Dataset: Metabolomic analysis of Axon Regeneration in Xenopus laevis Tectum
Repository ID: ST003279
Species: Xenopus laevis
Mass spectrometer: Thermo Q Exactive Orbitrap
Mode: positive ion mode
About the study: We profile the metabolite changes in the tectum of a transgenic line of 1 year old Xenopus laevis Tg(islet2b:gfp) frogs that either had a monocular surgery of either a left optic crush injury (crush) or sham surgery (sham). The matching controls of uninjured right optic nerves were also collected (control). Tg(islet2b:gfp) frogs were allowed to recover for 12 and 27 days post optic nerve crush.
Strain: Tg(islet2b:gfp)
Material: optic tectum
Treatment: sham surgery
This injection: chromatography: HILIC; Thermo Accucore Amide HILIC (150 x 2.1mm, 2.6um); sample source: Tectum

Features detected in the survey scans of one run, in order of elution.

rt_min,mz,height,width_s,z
2.45,190.107,1.9e5,25,-
2.45,338.260,1.8e5,12,-
2.45,334.286,1.8e5,13,-
2.45,358.257,1.7e5,6,-
2.45,708.487,1.7e5,20,1
2.45,390.239,1.6e5,19,-
2.45,612.366,1.4e5,19,-
2.45,299.268,1.3e5,14,-
2.45,231.126,1.1e5,9,-
2.45,327.299,1.1e5,17,-
2.45,472.273,1.1e5,5,-
2.45,704.545,1.1e5,20,-
2.45,557.177,1.0e5,16,-
2.45,160.096,1.0e5,114,-
2.45,514.291,1.0e5,10,-
2.45,220.090,9.2e4,12,-
2.45,728.600,8.6e4,10,-
2.45,364.341,8.2e4,21,-
2.45,512.414,8.0e4,12,-
2.45,173.078,8.0e4,5,-
2.45,236.112,7.9e4,21,-
2.45,376.356,7.6e4,16,-
2.45,384.309,7.2e4,27,-
2.45,342.211,7.1e4,16,-
2.45,340.257,7.1e4,5,-
2.45,128.107,6.7e4,14,-
2.47,462.296,1.1e5,25,-
2.47,352.304,7.8e4,5,-
2.49,208.117,1.0e6,19,-
2.49,257.302,8.6e5,18,-
2.49,228.268,8.1e5,18,-
2.49,233.200,4.6e5,17,1
2.49,608.383,4.4e5,16,1
2.49,139.050,3.6e5,16,-
2.49,282.315,3.5e5,12,-
2.49,326.377,3.4e5,8,-
2.49,421.316,2.8e5,12,-
2.49,263.088,2.2e5,10,-
2.49,489.360,2.1e5,12,-
2.49,742.448,1.9e5,19,1
2.49,360.237,1.8e5,19,-
2.49,151.096,1.6e5,45,-
2.49,130.086,1.6e5,85,-
2.49,242.283,1.4e5,18,-
2.49,312.361,1.3e5,21,-
2.49,220.117,1.3e5,26,-
2.49,272.277,1.3e5,19,-
2.49,200.237,1.2e5,9,-
2.49,296.294,1.2e5,9,-
2.49,241.183,1.2e5,22,-
2.49,665.464,1.1e5,13,-
2.49,119.118,1.1e5,16,-
2.49,203.175,9.9e4,9,-
2.49,700.418,8.3e4,19,-
2.49,331.230,8.2e4,9,-
2.49,245.110,8.0e4,13,-
2.49,378.197,6.9e4,15,-
2.49,516.388,6.9e4,21,-
2.49,340.392,6.8e4,17,-
2.49,242.247,6.8e4,5,-
2.51,77.071,1.3e5,47,-
2.54,83.051,1.5e5,15,-
2.54,102.066,8.6e4,82,-
2.54,76.076,7.8e4,77,-
2.56,146.081,8.8e4,153,-
2.58,347.129,9.0e4,17,-
2.58,223.173,6.8e4,37,-
2.61,108.057,1.0e5,16,-
2.61,110.071,9.6e4,51,-
2.61,188.164,8.0e4,15,-
2.61,136.058,7.2e4,7,-
2.63,652.409,2.2e5,25,-
2.63,312.216,2.1e5,19,-
2.63,113.071,1.1e5,29,-
2.63,696.435,8.9e4,7,-
2.65,137.058,4.4e5,10,-
2.65,99.055,1.5e5,50,-
2.65,192.122,1.1e5,25,-
2.65,536.611,9.4e4,14,-
2.65,225.145,8.4e4,14,-
2.65,209.121,8.1e4,45,-
2.65,318.217,7.8e4,12,-
2.65,418.270,7.6e4,16,-
2.66,382.366,1.0e5,12,-
2.66,125.071,9.0e4,39,-
2.68,136.064,1.3e5,8,-
2.68,271.115,1.3e5,8,-
2.68,307.092,1.0e5,8,-
2.70,414.146,3.5e5,9,1
2.72,91.113,8.5e5,80,-
2.72,80.050,5.2e5,150,-
2.72,199.001,3.7e5,12,-
2.72,196.003,3.2e5,5,-
2.72,200.996,1.6e5,14,-
2.72,178.107,9.5e4,88,-
2.73,71.024,5.8e5,180,-
2.73,87.056,3.9e5,22,-
2.73,141.102,2.6e5,72,-
2.73,149.082,2.1e5,9,-
2.73,220.205,8.1e4,28,-
2.75,96.064,8.9e5,102,-
2.75,537.877,2.2e5,5,-
2.75,100.076,1.0e5,217,-
2.77,578.903,5.4e5,5,-
2.77,564.888,4.6e5,5,-
2.77,554.904,4.2e5,5,-
2.77,540.888,2.2e5,5,-
2.77,550.872,1.5e5,5,-
2.77,576.908,1.1e5,5,-
2.77,523.861,1.1e5,5,-
2.77,595.930,1.1e5,5,-
2.77,581.914,8.7e4,5,-
2.79,268.211,9.8e5,6,-
2.79,476.305,9.7e5,5,1
2.79,261.130,9.6e5,4,-
2.79,421.316,9.4e5,4,1
2.79,111.092,9.1e5,5,-
2.79,532.382,8.8e5,5,1
2.79,139.123,8.5e5,5,-
2.79,305.156,8.4e5,4,-
2.79,522.317,8.4e5,5,1
2.79,173.107,7.9e5,6,1
2.79,444.330,7.7e5,5,1
2.79,430.242,7.3e5,4,-
2.79,566.343,7.2e5,4,1
2.79,576.408,7.2e5,5,-
2.79,520.331,7.0e5,5,1
2.79,282.314,6.6e5,4,-
2.79,369.350,6.6e5,5,1
2.79,610.369,6.4e5,5,1
2.79,346.309,6.4e5,4,1
2.79,314.304,6.3e5,5,1
2.79,328.232,6.1e5,4,-
2.79,478.291,6.0e5,5,1
2.79,399.249,5.9e5,5,1
2.79,774.606,5.7e5,4,1
2.79,468.439,5.5e5,5,1
2.79,438.377,5.4e5,4,-
2.79,620.435,5.4e5,5,1
2.79,233.200,5.3e5,5,-
2.79,179.063,5.3e5,5,-
2.79,312.288,5.1e5,4,-
2.79,79.990,4.9e5,4,-
2.79,394.351,4.8e5,5,-
2.79,299.120,4.7e5,4,-
2.79,483.164,4.3e5,5,1
2.79,318.278,4.3e5,4,-
2.79,348.325,4.2e5,5,-
2.79,284.338,3.9e5,5,-
2.79,327.133,3.8e5,4,-
2.79,410.346,3.8e5,4,-
2.79,664.461,3.7e5,5,-
2.79,153.138,3.7e5,4,-
2.79,320.293,3.6e5,4,-
2.79,158.153,3.6e5,5,-
2.79,482.403,3.6e5,4,-
2.79,424.362,3.6e5,4,-
2.79,228.101,3.4e5,5,-
2.79,327.072,3.3e5,4,-
2.79,219.094,3.2e5,4,-
2.79,202.179,3.2e5,5,-
2.79,526.429,3.0e5,4,-
2.79,468.388,3.0e5,4,-
2.79,366.291,3.0e5,4,-
2.79,353.144,3.0e5,4,-
2.79,416.226,2.9e5,5,-
2.79,283.174,2.9e5,5,-
2.79,224.185,2.9e5,7,-
2.79,263.088,2.9e5,4,-
2.79,380.335,2.7e5,5,-
2.79,454.372,2.7e5,4,-
2.79,270.278,2.7e5,4,-
2.79,574.909,2.7e5,5,-
2.79,444.307,2.6e5,5,-
2.79,366.320,2.5e5,4,-
2.79,396.331,2.5e5,3,-
2.79,137.045,2.5e5,6,-
2.79,440.357,2.4e5,4,-
2.79,160.133,2.3e5,4,-
2.79,221.073,2.2e5,4,-
2.79,489.360,2.2e5,5,-
2.79,526.357,2.1e5,4,-
2.79,352.304,2.1e5,4,-
2.79,108.057,2.1e5,5,-
2.79,782.648,2.1e5,4,-
2.79,512.414,2.0e5,5,-
2.79,746.575,2.0e5,4,-
2.79,103.095,2.0e5,5,-
2.79,325.117,1.9e5,4,-
2.79,560.893,1.9e5,5,-
2.79,164.039,1.8e5,4,-
2.79,228.231,1.8e5,6,-
2.79,772.591,1.8e5,6,-
2.79,245.110,1.8e5,5,-
2.79,452.320,1.8e5,7,-
2.79,867.522,1.8e5,4,-
2.79,786.474,1.7e5,5,-
2.79,655.399,1.7e5,6,-
2.79,174.148,1.6e5,6,-
2.79,91.054,1.5e5,5,-
